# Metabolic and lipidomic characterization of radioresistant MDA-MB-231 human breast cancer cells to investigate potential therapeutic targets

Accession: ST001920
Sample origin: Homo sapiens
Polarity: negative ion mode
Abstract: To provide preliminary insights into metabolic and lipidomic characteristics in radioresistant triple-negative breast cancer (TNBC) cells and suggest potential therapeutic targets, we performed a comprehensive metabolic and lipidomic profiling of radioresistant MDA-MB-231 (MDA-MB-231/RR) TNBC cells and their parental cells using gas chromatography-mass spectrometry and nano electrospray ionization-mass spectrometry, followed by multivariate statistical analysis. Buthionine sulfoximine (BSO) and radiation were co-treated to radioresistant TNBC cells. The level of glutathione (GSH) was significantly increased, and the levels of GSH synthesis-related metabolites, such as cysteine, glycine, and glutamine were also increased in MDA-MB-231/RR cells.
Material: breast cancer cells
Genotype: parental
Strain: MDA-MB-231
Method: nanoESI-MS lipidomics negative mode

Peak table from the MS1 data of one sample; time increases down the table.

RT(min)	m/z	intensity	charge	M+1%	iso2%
0.64	550.3	3.4e3	-	-	-
0.64	598.4	2.6e3	-	-	-
0.64	1012.8	2.1e3	-	-	-
0.64	641.1	2.1e3	-	-	-
0.64	587.3	5.4e3	-	-	-
0.64	592.3	4.5e3	-	-	-
0.64	758.5	3.5e3	-	-	-
0.64	614.2	3.0e3	-	-	-
0.64	862.7	2.8e3	-	-	-
0.64	597.7	2.2e3	-	-	-
0.64	722.6	2.2e3	-	-	-
0.65	538.2	5.4e3	-	-	-
0.65	611.3	4.9e3	-	-	-
0.65	509.1	4.8e3	-	-	-
0.65	511.2	4.4e3	-	-	-
0.65	588.3	4.2e3	-	-	-
0.65	582.7	4.1e3	-	-	-
0.65	806.9	3.8e3	-	-	-
0.65	590.2	3.5e3	-	-	-
0.65	784.3	3.4e3	-	-	-
0.65	598.7	2.5e3	-	-	-
0.65	533.1	2.4e3	-	-	-
0.65	1061.2	2.2e3	-	-	-
0.65	886.7	5.2e3	-	-	-
0.65	559.2	4.9e3	-	-	-
0.65	609.4	4.7e3	-	-	-
0.65	808.0	4.6e3	-	-	-
0.65	576.1	4.4e3	1	44	-
0.65	790.6	4.4e3	1	52	-
0.65	567.6	3.4e3	-	-	-
0.65	774.6	2.9e3	-	-	-
0.65	887.0	2.9e3	-	-	-
0.65	626.4	2.7e3	-	-	-
0.65	598.0	2.6e3	-	-	-
0.65	540.4	2.5e3	1	45	-
0.65	766.6	2.4e3	-	-	-
0.65	746.6	2.3e3	-	-	-
0.65	580.7	2.2e3	-	-	-
0.65	539.9	2.1e3	1	53	-
0.65	568.3	5.5e3	-	-	-
0.65	584.0	5.4e3	-	-	-
0.65	583.1	5.1e3	-	-	-
0.65	761.0	4.0e3	-	-	-
0.65	616.8	3.9e3	-	-	-
0.65	816.5	3.8e3	-	-	-
0.65	834.6	3.5e3	-	-	-
0.65	557.3	3.4e3	-	-	-
0.65	757.8	3.3e3	1	74	-
0.65	632.2	3.2e3	-	-	-
0.65	600.3	3.1e3	-	-	-
0.65	597.0	3.0e3	-	-	-
0.65	614.7	3.0e3	-	-	-
0.65	776.6	2.8e3	-	-	-
0.65	1041.2	2.7e3	-	-	-
0.65	552.4	2.6e3	-	-	-
0.65	630.9	2.4e3	-	-	-
0.65	805.2	2.4e3	-	-	-
0.65	550.6	2.3e3	-	-	-
0.65	590.5	2.2e3	-	-	-
0.65	622.2	2.1e3	-	-	-
0.65	656.3	2.1e3	-	-	-
0.65	718.6	5.4e3	-	-	-
0.65	888.7	4.4e3	1	54	-
0.65	607.8	3.3e3	-	-	-
0.65	615.2	3.3e3	-	-	-
0.65	810.7	2.7e3	-	-	-
0.65	861.7	2.6e3	-	-	-
0.65	591.7	2.5e3	-	-	-
0.65	642.2	2.5e3	-	-	-
0.65	575.8	2.4e3	-	-	-
0.65	510.2	2.4e3	-	-	-
0.65	792.6	2.3e3	-	-	-
0.65	1014.2	2.2e3	-	-	-
0.65	836.8	2.1e3	-	-	-
0.65	615.6	4.0e3	-	-	-
0.65	534.1	3.1e3	-	-	-
0.65	844.7	2.5e3	-	-	-
0.83	748.4	4.4e3	-	-	-
0.83	568.0	5.5e3	1	45	-
0.83	757.8	4.3e3	-	-	-
0.83	747.4	3.8e3	-	-	-
0.83	577.5	3.8e3	1	60	-
0.83	552.1	3.7e3	-	-	-
0.83	589.8	3.5e3	-	-	-
0.83	861.5	3.4e3	1	48	-
0.83	540.0	3.2e3	-	-	-
0.83	534.0	3.0e3	-	-	-
0.83	632.0	2.7e3	-	-	-
0.83	783.7	2.7e3	-	-	-
0.83	598.0	2.6e3	-	-	-
0.83	1066.5	2.4e3	-	-	-
0.83	551.4	2.3e3	-	-	-
0.84	583.1	5.5e3	-	-	-
0.84	787.7	5.1e3	-	-	-
0.84	511.0	4.8e3	1	48	-
0.84	615.8	4.7e3	-	-	-
0.84	807.3	4.3e3	-	-	-
0.84	835.5	4.0e3	1	65	-
0.84	560.0	3.9e3	-	-	-
0.84	582.1	3.9e3	-	-	-
